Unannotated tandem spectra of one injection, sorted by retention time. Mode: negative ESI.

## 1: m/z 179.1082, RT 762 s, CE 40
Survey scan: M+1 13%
# ProductMz|rel_int
59.014|1
179.108|100

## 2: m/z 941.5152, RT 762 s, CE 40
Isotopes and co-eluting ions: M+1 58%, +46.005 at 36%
# ProductMz|rel_int
236.189|35
247.303|36
301.176|33
302.290|100
331.015|38
407.981|38
941.514|44

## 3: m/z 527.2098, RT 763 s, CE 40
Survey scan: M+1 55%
# ProductMz|rel_int
80.965|29
81.916|33
101.135|27
527.206|100

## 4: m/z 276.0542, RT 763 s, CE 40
# ProductMz|rel_int
57.905|8
130.018|74
131.014|100
142.925|16
143.926|13
144.033|31
145.029|37
201.243|9
232.047|24
276.056|54

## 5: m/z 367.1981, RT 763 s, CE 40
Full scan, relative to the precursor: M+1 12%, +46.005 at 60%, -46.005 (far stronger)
# ProductMz|rel_int
58.538|65
60.517|62
124.100|69
142.925|100
150.517|61

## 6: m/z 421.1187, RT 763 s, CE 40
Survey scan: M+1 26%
# ProductMz|rel_int
60.569|31
65.583|32
87.628|31
95.283|30
98.025|28
123.198|34
199.645|40
283.566|34
302.290|55
421.116|100

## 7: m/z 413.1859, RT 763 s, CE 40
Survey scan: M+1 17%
# ProductMz|rel_int
154.948|29
168.963|100
220.898|15
322.990|12
338.415|13
399.231|11
407.679|11

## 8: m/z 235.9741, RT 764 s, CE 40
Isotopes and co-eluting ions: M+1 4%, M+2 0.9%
# ProductMz|rel_int
59.014|100
191.985|8
208.951|3
235.974|4

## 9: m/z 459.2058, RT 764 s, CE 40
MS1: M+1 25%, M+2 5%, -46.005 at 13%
# ProductMz|rel_int
69.037|68
154.948|97
169.125|70
302.299|100

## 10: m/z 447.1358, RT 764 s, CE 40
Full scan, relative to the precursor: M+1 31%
# ProductMz|rel_int
78.959|33
149.001|21
196.985|9
302.310|10
365.314|13
447.135|100

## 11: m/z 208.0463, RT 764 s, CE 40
# ProductMz|rel_int
59.014|99
104.855|20
137.171|22
178.911|100

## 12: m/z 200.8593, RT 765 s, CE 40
# ProductMz|rel_int
59.014|2
99.926|100
100.926|4
200.860|71

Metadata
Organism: Mus musculus
Instrument: Thermo Q Exactive HF hybrid Orbitrap
Study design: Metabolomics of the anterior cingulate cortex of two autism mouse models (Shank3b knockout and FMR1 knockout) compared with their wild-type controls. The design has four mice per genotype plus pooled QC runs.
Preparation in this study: Cortex ground in liquid nitrogen, extracted with 80% methanol, diluted to 53% methanol, centrifuged. Reversed-phase UHPLC (Hypersil GOLD aQ) on Q Exactive HF, positive and negative modes; Compound Discoverer 3.1.
Sample: genotype: wild type; material: anterior cingulate cortex; strain: FVB129 (wild-type control for FMR1); sample source: Anterior Cingulate Cortex
Data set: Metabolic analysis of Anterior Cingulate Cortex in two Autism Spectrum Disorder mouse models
